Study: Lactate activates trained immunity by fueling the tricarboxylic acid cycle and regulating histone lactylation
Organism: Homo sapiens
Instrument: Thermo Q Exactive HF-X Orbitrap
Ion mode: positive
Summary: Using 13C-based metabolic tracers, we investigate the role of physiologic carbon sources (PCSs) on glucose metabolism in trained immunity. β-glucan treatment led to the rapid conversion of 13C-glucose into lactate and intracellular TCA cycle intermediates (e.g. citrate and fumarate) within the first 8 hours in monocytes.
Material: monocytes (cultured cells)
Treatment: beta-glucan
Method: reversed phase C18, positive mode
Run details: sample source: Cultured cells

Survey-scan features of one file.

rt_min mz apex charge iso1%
11.90 140.068 1.2e4 - -
11.90 154.123 1.2e4 - -
11.90 118.949 1.1e4 - -
11.90 125.962 1.1e4 - -
11.90 115.087 1.1e4 - -
11.90 127.087 1.1e4 - -
11.90 156.138 1.0e4 - -
11.90 134.096 9.8e3 - -
11.90 157.086 9.8e3 - -
11.90 118.050 9.0e3 - -
11.90 124.076 9.0e3 - -
11.90 142.061 8.0e3 - -
11.90 136.062 8.0e3 - -
11.90 114.948 6.7e3 - -
11.90 88.107 5.8e3 - -
11.93 79.021 1.5e5 - -
11.93 99.935 9.5e4 - -
11.93 102.128 8.3e4 - -
11.93 119.086 7.7e4 - -
11.93 134.117 7.0e4 - -
11.93 116.071 6.0e4 - -
11.93 135.080 5.7e4 1 12
11.93 145.133 5.4e4 - -
11.93 94.084 4.3e4 - -
11.93 144.962 3.5e4 - -
11.93 113.107 3.5e4 - -
11.93 151.096 3.2e4 - -
11.93 159.982 3.1e4 - -
11.93 156.050 3.0e4 - -
11.93 116.948 2.8e4 - -
11.93 155.107 2.8e4 - -
11.93 118.964 2.4e4 - -
11.93 119.987 2.3e4 - -
11.93 70.065 2.3e4 - -
11.93 142.086 2.0e4 - -
11.93 109.076 1.8e4 - -
11.93 87.848 1.6e4 - -
11.93 88.305 1.6e4 - -
11.93 115.039 1.5e4 - -
11.93 110.957 1.3e4 - -
11.93 127.112 1.2e4 - -
11.93 89.961 1.2e4 - -
11.93 118.944 1.1e4 - -
11.93 87.305 9.5e3 - -
11.93 95.060 7.2e3 - -
11.93 81.017 5.4e3 - -
11.96 140.962 2.5e5 - -
11.96 88.968 2.3e5 1 4
11.96 97.969 1.7e5 - -
11.96 88.077 1.7e5 - -
11.96 99.969 1.4e5 - -
11.96 74.096 1.2e5 - -
11.96 72.081 1.1e5 - -
11.96 118.086 1.1e5 - -
11.96 80.049 6.3e4 - -
11.96 87.025 5.7e4 - -
11.96 83.060 5.5e4 - -
11.96 101.965 5.4e4 - -
11.96 88.953 5.4e4 - -
11.96 88.071 5.3e4 - -
11.96 86.953 3.6e4 - -
11.96 122.942 3.3e4 - -
11.96 88.091 3.3e4 - -
11.96 135.962 2.1e4 - -
11.96 146.955 1.9e4 - -
11.96 113.071 1.9e4 - -
11.96 157.122 1.8e4 - -
11.96 113.977 1.8e4 - -
11.96 134.938 1.8e4 - -
11.96 128.956 1.7e4 - -
11.96 91.054 1.7e4 - -
11.96 139.075 1.6e4 - -
11.96 102.932 1.6e4 - -
11.96 157.083 1.5e4 - -
11.96 125.071 1.3e4 - -
11.96 130.123 1.2e4 - -
11.96 95.973 1.1e4 - -
11.96 139.087 1.0e4 - -
11.96 158.117 1.0e4 - -
11.96 134.962 9.7e3 - -
11.96 107.070 7.9e3 - -
11.96 104.034 7.0e3 - -
11.96 129.981 6.7e3 - -
11.96 145.122 6.4e3 - -
11.96 120.081 6.2e3 - -
11.99 114.066 2.7e5 - -
11.99 150.112 1.9e5 1 7
11.99 149.972 6.4e4 - -
11.99 115.037 4.0e4 - -
11.99 136.048 3.0e4 - -
11.99 90.949 2.2e4 - -
11.99 144.992 1.6e4 - -
11.99 146.958 1.3e4 - -
11.99 116.959 1.3e4 - -
11.99 83.022 1.1e4 - -
12.01 89.060 1.4e5 - -
12.03 87.095 2.2e4 - -
12.03 101.509 8.3e3 - -
12.03 87.534 5.8e3 - -
12.03 113.035 5.7e3 - -
12.05 118.979 1.1e5 - -
12.05 107.518 1.1e4 - -
12.05 91.505 7.4e3 - -
12.09 101.008 3.4e5 - -
12.11 91.039 3.5e5 - -
12.13 110.060 9.7e3 - -
12.14 90.091 1.3e5 - -
12.14 136.958 1.7e4 - -
12.14 141.055 4.3e3 - -
12.15 152.969 1.7e5 - -
12.15 159.969 9.3e4 - -
12.15 73.061 1.6e4 - -
12.15 128.951 5.8e3 - -
12.15 93.057 5.6e3 - -
12.17 136.954 2.8e5 - -
12.17 74.060 2.7e5 - -
12.17 104.948 1.4e5 - -
12.17 113.964 1.4e5 - -
12.17 72.081 7.9e4 - -
12.17 101.094 2.8e4 - -
12.17 75.043 2.3e4 - -
12.17 151.045 6.3e3 - -
12.17 139.042 5.4e3 - -
12.17 156.138 4.7e3 - -
12.17 92.948 3.9e3 - -
12.20 133.035 3.6e5 - -
12.20 90.091 1.5e5 - -
12.20 113.096 7.4e4 - -
12.20 122.975 2.8e4 - -
12.20 110.060 1.8e4 - -
12.26 103.006 9.9e4 - -
12.26 159.969 8.8e4 - -
12.28 79.021 1.2e5 - -
12.28 72.081 1.0e5 - -
12.28 87.076 3.6e4 - -
12.28 143.070 2.0e4 - -
12.28 87.305 8.3e3 - -
12.31 140.962 1.9e5 - -
12.31 88.077 9.9e4 - -
12.31 88.090 3.5e4 - -
12.31 110.060 2.2e4 - -
12.31 124.972 6.8e3 - -
12.31 134.096 6.3e3 - -
12.31 120.081 6.2e3 - -
12.33 134.962 1.3e4 - -
12.33 138.055 1.0e4 - -
12.33 75.056 6.4e3 - -
12.36 136.954 3.8e5 - -
12.36 114.066 3.0e5 - -
12.36 76.076 1.6e5 - -
12.36 89.060 1.6e5 - -
12.36 73.068 1.7e4 - -
12.36 118.050 1.2e4 - -
12.36 87.092 1.0e4 - -
12.36 83.022 9.7e3 - -
12.36 118.123 8.8e3 - -
12.36 130.004 6.9e3 - -
12.36 87.139 6.0e3 - -
12.36 146.974 5.5e3 - -
12.39 143.070 2.4e4 - -
12.39 127.050 1.5e4 - -
12.39 140.068 1.4e4 - -
12.39 101.102 1.2e4 - -
12.39 75.048 1.1e4 - -
12.39 74.071 8.6e3 - -
12.39 151.045 5.5e3 - -
12.39 136.062 5.4e3 - -
12.42 152.969 1.5e5 - -
12.42 128.071 5.7e4 - -
12.42 88.071 5.4e4 - -
12.42 87.085 4.2e4 - -
12.42 73.068 2.2e4 - -
12.42 73.107 1.8e4 - -
12.42 75.088 1.2e4 - -
12.42 129.102 1.1e4 - -
12.42 91.940 8.5e3 - -
12.42 81.017 8.3e3 - -
12.42 103.131 7.5e3 - -
12.42 145.122 7.3e3 - -
12.42 88.096 7.0e3 - -
12.45 106.964 2.9e5 - -
12.45 90.091 2.4e5 - -
12.45 150.112 2.4e5 - -
12.45 88.304 2.1e4 - -
12.45 88.064 1.4e4 - -
12.45 101.166 1.3e4 - -
12.45 88.065 1.1e4 - -
12.45 146.003 8.6e3 - -
12.45 110.096 7.4e3 - -
12.45 132.077 7.2e3 - -
12.45 89.022 6.6e3 - -
12.47 114.066 3.2e5 - -
12.47 141.031 2.2e5 - -
12.47 127.956 1.6e5 - -
12.47 102.091 1.4e5 - -
12.47 72.081 1.4e5 - -
12.47 76.047 1.3e5 - -
12.47 111.021 1.2e5 - -
12.47 74.096 1.2e5 - -
12.47 114.956 1.1e5 - -
12.47 129.052 8.1e4 - -
12.47 141.089 7.0e4 - -
12.47 86.096 6.1e4 - -
12.47 111.080 6.1e4 - -
12.47 87.076 5.6e4 - -
12.47 87.085 5.0e4 - -
12.47 136.048 3.3e4 - -
12.47 73.061 2.6e4 - -
12.47 142.086 2.5e4 - -
12.47 142.123 2.4e4 - -
12.47 109.065 2.3e4 - -
12.47 98.096 2.3e4 - -
12.47 155.104 2.3e4 - -
12.47 127.073 2.3e4 - -
12.47 157.084 2.2e4 - -
12.47 103.100 2.1e4 - -
12.47 85.028 1.8e4 - -
12.47 101.091 1.7e4 - -
12.47 143.082 1.6e4 - -
12.47 85.076 1.6e4 - -
12.47 101.100 1.6e4 - -
12.47 133.101 1.5e4 - -
12.47 152.070 1.4e4 - -
12.47 157.086 1.4e4 - -
12.47 143.034 1.4e4 - -
12.47 154.123 1.4e4 - -
12.47 86.857 1.2e4 - -
12.47 97.040 1.2e4 - -
12.47 158.081 1.1e4 - -
12.47 89.115 1.1e4 - -
12.47 129.066 1.1e4 - -
12.47 148.097 1.0e4 - -
12.47 90.037 1.0e4 - -
12.47 107.070 8.9e3 - -
12.47 133.086 8.9e3 - -
12.47 157.047 8.3e3 - -
12.47 101.114 8.3e3 - -
12.47 156.065 7.6e3 - -
12.47 137.071 7.4e3 - -
12.47 155.143 7.2e3 - -
12.50 79.021 1.8e5 - -
12.50 134.118 8.8e4 - -
12.50 102.128 8.2e4 - -
12.50 158.096 7.5e4 - -
12.50 113.071 2.4e4 - -
12.50 98.060 2.0e4 - -
12.50 93.057 1.5e4 - -
12.50 158.118 1.4e4 - -
12.50 115.087 1.4e4 - -
12.50 88.135 1.2e4 - -
12.50 156.102 1.1e4 - -
12.50 140.071 1.1e4 - -
12.50 120.048 8.8e3 - -
12.50 104.034 8.0e3 - -
12.50 88.044 6.4e3 - -
12.53 88.083 3.8e5 1 13
12.53 90.091 2.0e5 1 6
12.53 88.019 1.1e5 - -
12.53 90.977 6.0e4 - -
12.53 112.076 1.3e4 - -
12.53 105.070 1.1e4 - -
12.53 73.028 1.1e4 - -
12.53 113.023 8.3e3 - -
12.53 138.091 7.5e3 - -
12.53 153.054 6.7e3 - -
12.56 150.112 2.6e5 1 6
12.56 106.086 7.9e4 - -
12.56 115.037 5.0e4 - -
12.56 144.065 1.9e4 - -
12.56 153.091 1.9e4 - -
12.56 107.049 1.8e4 - -
12.56 73.076 1.5e4 - -
12.56 124.076 1.1e4 - -
12.56 103.095 7.8e3 - -
12.59 102.009 1.9e5 - -
12.59 108.959 1.2e5 - -
12.59 75.046 1.6e4 - -
12.62 88.081 4.5e4 - -
12.62 145.047 3.2e4 - -
12.62 101.098 2.6e4 - -
12.62 99.080 2.0e4 - -
12.62 126.055 1.8e4 - -
12.62 95.049 1.3e4 - -
12.62 111.117 1.1e4 - -
12.62 153.066 9.6e3 - -
12.64 110.009 2.3e5 1 13
12.64 134.035 1.5e5 - -
12.64 156.050 1.3e5 - -
12.64 120.020 1.2e5 - -
12.64 134.996 8.4e4 - -
12.64 147.014 5.0e4 - -
12.64 128.019 4.4e4 - -
12.64 70.980 3.6e4 - -
12.64 72.044 2.2e4 - -
12.64 130.050 1.6e4 - -
12.64 103.039 1.2e4 - -
12.67 102.970 3.9e5 - -
12.67 129.003 1.4e5 - -
12.67 152.947 2.8e4 - -
12.67 118.954 1.3e4 - -
12.70 152.969 4.0e5 - -
12.70 101.965 3.2e5 - -
12.70 117.946 1.9e5 - -
12.70 113.096 1.1e5 - -
12.70 120.943 1.1e5 - -
12.70 117.959 1.1e5 - -
12.70 126.982 9.5e4 - -
12.70 112.967 7.7e4 - -
12.70 88.091 5.8e4 - -
12.70 159.956 4.9e4 - -
12.70 103.966 4.7e4 - -
12.70 88.515 4.2e4 - -
12.70 114.055 2.7e4 - -
12.70 145.049 1.9e4 - -
12.72 134.996 3.3e5 - -
12.72 70.980 2.2e5 - -
12.72 122.975 1.8e5 - -
12.72 132.903 1.4e5 - -
12.72 92.949 8.3e4 - -
12.72 158.012 7.6e4 - -
12.72 157.017 7.2e4 - -
12.72 79.510 6.3e4 - -
12.72 129.981 6.0e4 - -
12.72 73.066 4.2e4 - -
12.72 111.055 2.8e4 - -
12.74 76.076 3.4e5 - -
12.74 146.996 3.3e5 - -
12.74 141.955 2.3e5 - -
12.74 89.073 1.2e5 - -
12.74 87.085 6.6e4 - -
12.74 87.075 5.3e4 - -
12.76 131.975 3.4e5 - -
12.76 84.906 1.7e5 - -
12.76 84.962 1.3e5 - -
12.76 158.972 1.1e5 - -
12.76 141.953 9.9e4 - -
12.76 89.007 7.0e4 - -
12.76 70.065 6.3e4 - -
12.76 85.945 6.1e4 - -
12.76 107.968 5.3e4 - -
12.76 141.934 4.7e4 - -
12.76 97.065 4.3e4 - -
12.76 84.956 4.2e4 - -
12.76 128.107 3.1e4 - -
12.76 122.081 3.0e4 - -
12.78 89.972 2.2e5 - -
12.78 117.959 2.2e5 - -
12.78 119.086 1.8e5 - -
12.78 131.966 1.6e5 - -
12.78 85.013 1.4e5 - -
12.78 158.958 1.3e5 - -
12.78 132.952 1.2e5 - -
12.78 98.966 7.8e4 - -
12.78 101.932 6.9e4 - -
12.78 144.076 5.9e4 - -
12.78 155.107 4.8e4 - -
12.78 127.039 2.6e4 - -
12.80 133.062 4.2e5 - -
12.80 90.507 4.0e5 - -
12.80 98.969 3.7e5 - -
12.80 130.943 3.4e5 - -
12.80 141.843 3.2e5 - -
12.80 142.073 3.0e5 - -
12.80 157.974 1.6e5 - -
12.80 141.983 1.2e5 - -
12.80 89.025 1.0e5 - -
12.80 88.911 1.0e5 - -
12.80 146.967 8.6e4 - -
12.80 116.975 8.1e4 - -
12.80 126.971 7.8e4 - -
12.80 88.932 7.6e4 - -
12.80 75.945 6.8e4 - -
12.80 158.974 6.8e4 - -
12.80 85.956 6.3e4 - -
12.80 143.997 4.8e4 - -
12.80 125.096 4.0e4 - -
12.82 148.973 3.6e5 - -
12.82 98.512 3.3e5 - -
12.82 111.968 2.6e5 - -
12.82 88.077 2.2e5 - -
12.82 135.080 1.6e5 - -
12.82 108.941 1.5e5 - -
12.82 128.938 9.8e4 - -
12.82 134.852 8.0e4 - -
12.82 88.004 7.0e4 - -
12.82 101.509 7.0e4 - -
12.82 153.127 6.2e4 - -
12.82 156.962 6.2e4 - -
12.82 155.975 5.9e4 - -
12.82 78.999 5.5e4 - -
12.82 114.977 5.4e4 - -
12.82 91.940 5.1e4 - -
12.82 139.112 4.9e4 - -
12.82 143.107 4.1e4 - -
12.82 94.065 3.0e4 - -
12.84 134.938 4.1e5 - -
12.84 102.968 4.1e5 - -
12.84 157.988 3.7e5 - -
12.84 120.943 3.6e5 - -
12.84 146.974 3.5e5 - -
